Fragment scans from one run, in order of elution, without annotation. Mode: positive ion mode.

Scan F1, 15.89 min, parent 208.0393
mz	INTENSITY
89.119	4.9
107.077	4.3
123.123	5.8
127.147	46.2
129.130	3.4
131.159	6.2
137.103	6.7
139.002	11.9
143.164	3.2
145.179	6.8
147.132	32.7
147.989	8.8
149.082	6.4
156.109	5.6
160.947	48.5
162.062	5.8
162.916	7.3
165.076	13.4
165.935	50.7
166.980	100.0
171.131	7.0
174.178	5.6
175.962	5.3
180.234	4.6
189.065	3.1

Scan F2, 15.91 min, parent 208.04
mz	INTENSITY
105.099	8.8
118.904	14.3
121.107	3.6
125.058	4.4
127.088	52.9
131.001	5.2
133.141	17.4
134.132	3.6
136.154	4.8
145.170	10.9
149.081	8.2
151.136	19.3
152.159	5.8
157.967	3.4
160.057	4.5
160.941	49.3
165.111	12.5
165.927	44.2
166.933	100.0
171.220	12.4
173.997	5.7
177.196	5.0
178.815	18.3
180.081	5.8
181.793	5.9

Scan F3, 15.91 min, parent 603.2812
mz	INTENSITY
255.206	3.9
271.099	14.7
289.122	13.6
297.107	3.0
315.110	100.0
316.140	7.7

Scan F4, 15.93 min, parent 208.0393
mz	INTENSITY
121.024	3.5
127.160	61.2
131.052	9.8
133.027	14.3
135.156	5.2
139.092	8.5
143.160	3.6
145.121	10.8
147.145	39.0
148.132	6.6
149.164	3.2
151.980	4.1
158.018	3.8
161.016	58.5
162.169	5.4
163.031	13.7
165.039	7.1
166.030	52.4
166.894	100.0
168.020	4.6
171.136	12.5
174.019	4.0
175.108	4.6
176.020	4.0
179.031	14.1

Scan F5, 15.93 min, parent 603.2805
mz	INTENSITY
255.080	3.6
271.127	10.8
289.120	15.1
315.171	100.0
316.072	14.7
448.280	7.0

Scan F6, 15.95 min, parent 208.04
mz	INTENSITY
107.131	4.7
119.045	4.5
127.165	48.8
131.141	7.3
132.997	10.2
137.170	5.0
145.061	22.2
147.044	40.6
148.082	15.2
148.939	3.5
151.135	22.7
152.199	5.3
156.040	6.0
157.862	3.4
161.033	65.3
161.993	6.1
163.160	5.9
165.067	12.0
165.938	55.6
166.915	100.0
168.019	3.4
171.068	16.6
174.209	7.5
174.987	7.8
178.208	6.3
179.100	5.4
181.178	7.3
183.780	3.2

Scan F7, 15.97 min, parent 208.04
mz	INTENSITY
105.077	3.3
113.100	3.8
119.020	3.7
121.127	3.5
123.119	9.0
125.073	3.4
127.142	49.2
135.006	5.2
139.099	9.2
145.092	11.3
151.988	3.8
161.006	43.0
162.089	9.8
163.072	7.5
165.191	14.4
166.031	46.4
166.912	100.0
171.208	11.0
174.161	6.6
175.141	4.4
175.854	5.8
181.126	8.5
183.071	4.1

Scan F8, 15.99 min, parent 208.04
mz	INTENSITY
88.998	8.6
123.148	7.4
125.162	5.6
127.126	53.5
133.011	14.1
135.101	6.0
145.089	9.6
145.921	8.1
147.146	33.4
149.129	7.1
151.158	14.8
156.085	12.4
159.035	4.9
159.993	3.6
161.038	61.4
162.076	5.9
163.004	9.3
163.899	8.9
165.168	10.3
166.013	51.2
166.883	100.0
171.220	8.0
172.201	4.2
174.200	7.6
175.069	5.2
177.118	5.3
179.155	14.4
189.057	8.9

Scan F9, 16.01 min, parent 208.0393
mz	INTENSITY
107.148	4.7
123.125	9.4
127.093	72.9
133.052	16.6
134.152	7.1
139.136	11.4
145.092	14.4
147.186	50.9
148.154	11.7
149.139	13.1
151.071	25.5
152.045	6.6
156.815	6.5
161.070	48.6
162.168	10.0
163.019	9.1
163.814	6.8
165.211	19.7
165.995	81.2
166.843	100.0
167.964	5.1
171.039	20.0
174.176	5.3
175.177	13.6
176.884	11.9
177.945	18.3
180.109	9.0
185.112	5.9

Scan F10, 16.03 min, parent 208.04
mz	INTENSITY
105.090	6.8
112.993	4.7
119.066	9.7
125.037	6.6
131.093	7.1
133.055	13.3
143.092	8.9
147.050	44.0
149.085	12.8
151.122	16.7
161.055	58.7
162.138	9.7
164.057	4.8
165.046	12.7
166.054	63.6
166.942	100.0
171.032	15.3
175.084	7.8
179.138	5.0
181.034	5.7

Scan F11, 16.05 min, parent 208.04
mz	INTENSITY
121.103	4.3
125.023	11.7
127.090	42.3
131.122	3.4
133.110	16.4
136.946	3.4
139.172	9.3
143.112	3.9
145.116	7.2
147.077	37.5
149.194	11.1
151.084	22.9
156.112	5.7
157.036	5.4
157.926	4.6
161.062	63.2
162.106	5.1
163.065	4.3
165.156	16.9
166.047	45.8
166.899	100.0
174.082	4.5
175.082	6.7
176.058	3.0
178.126	3.7
179.154	5.1
180.135	3.9
181.055	4.9

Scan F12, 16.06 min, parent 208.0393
mz	INTENSITY
119.099	7.5
123.140	6.8
125.060	15.1
126.162	7.5
133.043	15.0
135.089	7.4
145.103	21.1
146.151	4.8
148.189	3.6
149.163	3.7
151.007	22.1
152.129	4.5
153.139	6.0
156.051	7.3
157.113	6.3
159.099	4.1
161.051	57.3
161.952	9.0
162.960	9.6
164.831	7.3
166.055	63.0
166.870	100.0
171.177	12.1
171.930	3.2
174.177	9.9
178.837	7.5
180.053	9.7

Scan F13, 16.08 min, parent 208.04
mz	INTENSITY
111.092	4.2
119.051	5.6
123.102	12.4
125.045	14.6
125.994	8.5
127.031	41.9
131.109	5.3
133.165	12.0
143.140	3.9
145.058	20.3
147.158	47.2
149.101	9.1
151.148	25.3
153.127	5.8
157.155	25.0
161.019	60.1
162.035	6.0
163.102	3.7
165.038	12.7
166.101	71.5
166.895	100.0
171.208	19.0
174.123	9.1
175.169	4.5
179.122	8.6
180.124	5.7
181.218	8.5
189.107	4.7

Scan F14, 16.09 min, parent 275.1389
mz	INTENSITY
122.070	4.9
138.120	44.6
164.038	10.3
174.050	8.7
188.158	3.6
190.077	6.2
202.087	38.8
212.079	6.8
214.132	7.5
215.118	5.5
216.045	4.2
229.116	53.6
230.074	100.0
231.120	8.5
233.840	3.3
240.145	4.9
258.070	5.1

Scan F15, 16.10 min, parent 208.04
mz	INTENSITY
73.009	4.6
105.146	4.5
107.116	3.9
121.139	4.1
123.145	10.3
125.063	10.4
135.143	5.0
139.181	12.2
143.168	8.3
143.966	4.0
147.189	26.6
148.147	6.3
149.193	3.8
151.104	13.5
153.145	10.1
157.014	9.4
157.966	10.7
161.104	46.6
162.982	8.9
165.063	14.8
166.019	63.7
166.923	100.0
167.876	3.9
174.195	6.4
178.084	10.0
180.206	7.6
186.825	3.9
198.206	4.0

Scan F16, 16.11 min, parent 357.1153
mz	INTENSITY
107.073	3.3
135.078	25.7
226.106	3.3
231.057	4.0
245.068	8.2
259.081	100.0
271.003	4.3
295.044	11.0
305.921	4.1
311.012	3.5
314.804	3.6
321.113	18.9

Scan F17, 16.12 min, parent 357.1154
mz	INTENSITY
135.061	24.4
231.067	4.8
245.037	8.8
259.063	100.0
271.072	5.0
295.053	12.9
306.149	3.7
321.089	16.1

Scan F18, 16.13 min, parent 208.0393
mz	INTENSITY
89.044	4.8
109.072	3.4
121.111	4.2
125.043	11.7
131.091	7.6
133.092	10.7
139.159	6.0
147.185	25.2
148.991	11.2
151.046	13.5
153.165	20.1
157.002	9.3
161.037	39.3
162.091	10.4
163.212	8.1
165.180	14.2
166.032	58.0
166.839	100.0
171.184	13.3
174.141	6.0
179.174	4.0
180.134	9.8

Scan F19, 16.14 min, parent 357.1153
mz	INTENSITY
107.129	3.3
135.088	25.4
231.130	4.6
245.027	8.0
259.068	100.0
271.057	4.6
295.101	11.9
306.103	3.9
321.122	14.2

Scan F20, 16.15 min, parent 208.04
mz	INTENSITY
73.045	3.7
119.125	9.3
121.030	8.1
127.141	54.2
135.117	4.5
137.121	4.7
146.074	8.1
147.133	53.5
149.065	14.8
151.081	21.0
152.065	3.1
153.188	19.7
156.129	4.1
157.108	15.5
158.043	10.3
161.020	51.4
162.127	8.6
163.095	10.5
164.065	10.1
165.067	19.4
166.101	100.0
166.998	93.0
172.024	5.3
174.197	5.6
180.162	24.7
181.085	12.5

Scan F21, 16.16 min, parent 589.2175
mz	INTENSITY
373.175	3.1
451.129	3.4
453.207	8.6
454.034	3.0
469.150	10.9
470.094	3.3
479.142	15.0
480.185	7.5
481.146	4.6
497.140	40.6
498.117	11.9
507.126	10.6
508.217	3.5
509.184	30.7
510.091	7.4
515.189	3.9
525.107	74.7
526.188	23.6
527.143	100.0
528.214	28.5
535.126	13.5
536.168	3.5
543.113	15.2
544.245	3.5
553.185	39.4
554.142	11.5

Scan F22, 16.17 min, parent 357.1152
mz	INTENSITY
135.104	24.7
231.031	4.9
245.082	7.2
259.039	100.0
271.036	4.8
295.033	10.2
306.063	3.4
321.083	14.8

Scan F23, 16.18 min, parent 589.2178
mz	INTENSITY
451.143	3.2
453.172	12.2
469.158	10.4
470.219	3.3
479.139	20.6
480.160	5.4
481.184	4.7
497.165	36.1
498.152	11.3
499.243	3.0
507.150	13.1
508.111	3.4
509.220	28.9
510.139	9.4
515.022	3.7
525.168	71.0
526.221	22.3
527.202	100.0
528.188	25.0
535.129	13.0
536.123	3.3
543.133	14.0
544.163	4.8
553.121	37.4
554.038	12.5

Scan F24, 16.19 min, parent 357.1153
mz	INTENSITY
107.114	3.8
135.104	26.7
231.128	4.7
245.019	9.9
259.079	100.0
263.066	3.9
271.099	3.6
295.093	12.5
314.884	3.0
321.109	18.1

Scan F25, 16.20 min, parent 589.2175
mz	INTENSITY
453.175	9.2
469.077	11.1
479.230	18.7
480.128	4.3
481.193	4.6
493.117	3.2
497.136	34.8
498.135	8.2
507.200	10.1
508.100	3.2
509.137	28.2
510.191	6.6
515.128	4.3
525.176	74.0
526.137	17.7
527.190	100.0
528.146	20.0
535.098	11.7
536.181	3.4
543.178	14.8
544.168	3.2
553.099	37.7
554.148	8.6

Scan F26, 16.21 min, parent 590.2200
mz	INTENSITY
451.190	3.7
453.225	8.0
469.208	12.0
470.161	3.8
471.308	4.0
479.183	18.9
480.217	6.7
481.241	5.1
493.225	3.8
497.146	34.9
498.129	13.4
499.243	4.5
507.155	11.3
508.211	4.8
509.179	29.3
510.185	9.2
515.095	3.8
525.198	77.4
526.171	26.0
527.201	100.0
528.222	31.3
529.259	5.2
535.223	11.0
536.094	3.5
543.148	12.7
544.117	5.3
553.163	41.2
554.191	14.8

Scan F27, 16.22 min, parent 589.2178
mz	INTENSITY
453.158	8.5
469.109	12.6
470.162	3.5
479.166	15.8
480.145	4.7
481.199	4.6
493.085	3.0
497.115	36.4
498.148	9.1
499.157	3.9
507.166	11.4
508.251	3.7
509.188	24.6
510.195	7.3
515.098	3.8
525.208	73.0
526.103	17.9
527.214	100.0
528.138	24.7
535.090	10.4
543.214	13.4
544.206	3.6
553.120	37.9
554.147	10.4

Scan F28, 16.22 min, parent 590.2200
mz	INTENSITY
453.214	10.2
454.231	3.9
469.163	10.6
470.085	3.4
479.183	16.0
480.203	5.5
481.193	5.7
493.238	3.1
497.207	34.7
498.124	11.5
499.255	3.8
507.085	11.7
508.262	4.5
509.157	27.5
510.259	9.3
515.166	3.6
525.190	70.6
526.199	25.2
527.170	100.0
528.220	31.2
529.159	5.6
535.208	10.8
536.060	4.2
543.190	13.7
544.196	5.1
553.195	40.3
554.218	15.0

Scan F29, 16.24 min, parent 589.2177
mz	INTENSITY
453.173	10.6
469.110	10.3
479.201	19.5
480.152	6.2
481.239	5.5
497.141	43.8
498.117	9.4
499.246	3.1
507.184	11.5
508.152	4.1
509.210	30.1
510.211	6.1
515.134	5.2
525.194	75.4
526.129	22.8
527.162	100.0
528.166	28.1
535.079	11.6
543.209	13.9
544.159	5.2
553.122	42.9
554.138	10.4

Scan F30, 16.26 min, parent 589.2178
mz	INTENSITY
453.203	9.7
454.080	3.6
469.118	8.3
470.207	4.1
479.178	15.5
480.127	5.5
481.119	4.2
497.110	36.1
498.185	10.6
507.242	12.7
508.145	3.7
509.205	30.0
510.136	9.1
515.086	5.7
525.130	78.2
526.183	20.3
527.161	100.0
528.177	32.9
535.202	9.9
536.205	4.5
543.186	20.2
544.240	4.0
553.080	38.9
554.135	10.4

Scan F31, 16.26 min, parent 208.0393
mz	INTENSITY
109.105	3.1
119.086	16.8
121.092	11.2
127.144	4.1
131.121	12.1
133.119	8.2
143.071	11.6
145.082	25.7
146.102	7.6
147.115	100.0
148.135	14.2
149.149	4.3
151.037	4.7
156.123	19.5
161.047	14.8
166.073	5.4
166.909	10.2
171.163	18.3
172.168	3.5
174.083	23.1
175.093	3.6

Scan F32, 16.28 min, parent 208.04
mz	INTENSITY
105.073	11.0
119.084	16.9
121.100	13.5
131.097	12.1
133.100	7.1
143.064	12.5
145.088	21.5
147.084	100.0
148.134	12.2
151.061	5.7
156.049	18.8
157.059	3.0
160.047	3.8
161.060	14.1
166.038	4.3
166.950	6.3
171.131	22.5
172.128	3.3
174.088	22.2
175.075	3.6

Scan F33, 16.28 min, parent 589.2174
mz	INTENSITY
315.088	6.1
316.158	6.4
433.162	3.6
453.228	10.8
469.064	7.8
471.287	3.4
479.149	14.9
480.159	7.8
481.134	5.2
497.166	41.7
498.128	13.9
499.229	5.8
507.182	14.3
508.147	4.5
509.220	33.4
510.140	9.7
515.047	4.9
525.195	85.9
526.159	21.9
527.182	100.0
528.117	29.4
535.107	13.9
541.562	3.8
543.113	14.4
544.265	5.5
548.055	3.4
553.110	44.4
554.138	13.4

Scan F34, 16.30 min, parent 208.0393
mz	INTENSITY
105.137	10.4
119.091	14.6
121.110	12.7
129.006	3.8
131.048	12.9
133.097	5.6
143.123	13.3
145.141	22.5
146.073	6.8
147.153	100.0
148.108	15.3
151.083	4.7
156.073	17.0
160.137	3.3
161.101	13.0
166.103	3.0
171.136	19.3
174.108	22.3
175.176	3.1

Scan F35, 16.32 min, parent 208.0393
mz	INTENSITY
119.095	14.0
121.113	10.8
131.072	12.0
133.099	5.7
143.090	11.5
145.105	23.4
146.145	7.6
147.116	100.0
148.130	12.0
151.117	5.4
156.084	17.6
160.063	3.1
161.102	11.7
166.873	4.1
171.071	19.1
172.186	3.3
174.070	19.8

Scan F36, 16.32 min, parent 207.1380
mz	INTENSITY
105.120	9.6
119.101	14.1
121.074	11.4
129.165	3.0
131.084	13.2
133.083	6.4
143.126	13.2
145.132	20.1
146.080	3.9
147.142	100.0
151.069	4.0
156.086	16.6
161.065	11.7
171.127	20.3
174.086	20.2

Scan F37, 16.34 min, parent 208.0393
mz	INTENSITY
105.097	10.8
119.109	16.9
121.124	11.3
129.036	3.1
131.067	12.2
133.066	6.1
143.099	12.2
145.116	21.9
146.121	8.1
147.099	100.0
148.108	11.9
151.084	5.0
156.112	17.6
161.114	14.7
166.055	3.3
166.908	4.5
171.119	20.0
172.225	3.4
174.108	21.2
175.064	3.4

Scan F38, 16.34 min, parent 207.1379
mz	INTENSITY
105.112	10.2
119.078	16.2
121.108	12.6
131.118	11.4
133.138	5.4
143.087	12.2
145.095	23.1
146.121	5.3
147.095	100.0
151.035	4.9
156.060	18.8
160.103	4.1
161.106	14.7
171.136	18.8
174.095	22.2

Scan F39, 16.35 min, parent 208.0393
mz	INTENSITY
105.116	11.4
119.103	15.6
121.118	11.4
131.099	11.5
133.114	5.8
143.081	10.8
145.104	21.2
146.113	8.0
147.129	100.0
148.136	12.8
151.124	5.8
156.104	16.2
161.071	16.4
165.949	4.4
166.888	8.1
171.127	19.1
174.094	20.9
175.111	3.6

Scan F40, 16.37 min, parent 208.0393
mz	INTENSITY
105.137	9.7
119.107	12.1
121.105	13.5
131.048	9.0
133.173	7.1
143.109	9.5
145.099	19.5
146.114	6.8
147.117	100.0
148.100	13.1
150.999	6.5
156.048	16.3
161.122	17.1
166.084	7.7
166.899	13.1
171.101	19.5
172.145	3.2
174.117	22.6
175.219	3.7

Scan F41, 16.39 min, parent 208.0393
mz	INTENSITY
105.116	11.8
109.109	3.7
119.053	17.8
121.081	14.6
131.071	12.5
133.133	6.4
139.138	4.9
143.108	10.1
145.103	28.2
146.118	7.0
147.091	100.0
148.134	13.4
149.128	4.4
151.060	10.1
156.121	14.4
159.123	3.1
160.001	3.1
160.961	26.9
162.140	5.4
163.142	4.1
165.167	5.6
166.069	14.8
166.887	28.4
171.099	24.1
172.157	3.7
174.059	20.7
181.033	3.4

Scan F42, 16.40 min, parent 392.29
mz	INTENSITY
149.037	100.0
149.990	7.6
167.023	24.6
278.967	23.0

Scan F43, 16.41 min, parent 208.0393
mz	INTENSITY
119.088	18.2
127.148	22.0
129.068	3.3
131.173	13.6
133.127	11.3
139.138	3.8
143.117	11.4
144.079	3.4
145.110	19.8
146.143	4.6
147.117	100.0
148.108	5.6
151.101	16.2
156.097	17.7
161.031	27.9
163.006	4.7
165.126	5.5
166.030	22.7
166.964	44.0
174.082	14.8
175.204	5.8
175.970	3.7
177.968	4.0

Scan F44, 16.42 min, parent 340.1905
mz	INTENSITY
107.119	8.6
112.057	92.7
135.099	78.2
187.059	7.0
206.082	20.0
246.126	100.0
281.133	4.4
292.989	13.0
293.948	4.1
298.051	6.9
298.900	11.3

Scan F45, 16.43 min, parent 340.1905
mz	INTENSITY
107.071	9.7
112.040	99.0
135.075	84.3
187.068	7.6
204.213	3.6
206.073	31.2
246.093	100.0
281.231	7.5
292.912	4.6
297.980	7.6
298.872	5.8

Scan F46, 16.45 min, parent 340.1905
mz	INTENSITY
107.066	6.9
112.038	99.5
135.081	77.2
187.064	5.7
206.115	30.7
246.122	100.0
281.210	4.4
292.981	3.7
298.125	4.8
298.927	6.0

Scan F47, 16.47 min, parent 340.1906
mz	INTENSITY
107.051	8.5
112.083	91.7
135.052	79.6
187.072	8.8
206.096	24.7
246.145	100.0
281.145	5.2
298.171	4.1

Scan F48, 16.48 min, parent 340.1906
mz	INTENSITY
107.042	8.5
112.078	100.0
135.062	85.4
187.137	7.5
206.047	27.8
246.116	95.6
281.109	5.1
298.188	6.0

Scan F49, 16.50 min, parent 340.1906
mz	INTENSITY
107.029	7.6
112.066	100.0
135.057	84.6
187.081	5.6
204.167	3.4
206.037	21.7
246.081	92.7
298.185	5.1

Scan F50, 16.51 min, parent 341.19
mz	INTENSITY
107.046	10.5
112.018	100.0
113.084	6.5
135.100	76.5
135.990	7.2
187.073	6.5
206.123	26.3
246.106	96.8
247.121	23.0
281.140	4.2
298.160	3.6

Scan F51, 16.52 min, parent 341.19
mz	INTENSITY
106.999	8.5
112.036	100.0
113.057	5.7
135.079	75.3
136.028	9.2
187.131	8.5
206.050	19.8
207.118	4.2
246.113	84.7
247.143	15.6
281.036	4.7
298.142	3.4

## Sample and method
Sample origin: Thalassiosira pseudonana
Mass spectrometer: Thermo Scientific LTQ FT Ultra
Sample: method: reverse phase LC, LTQ FT Ultra, ESI positive; extract: 90:10 water:acetonitrile
Project: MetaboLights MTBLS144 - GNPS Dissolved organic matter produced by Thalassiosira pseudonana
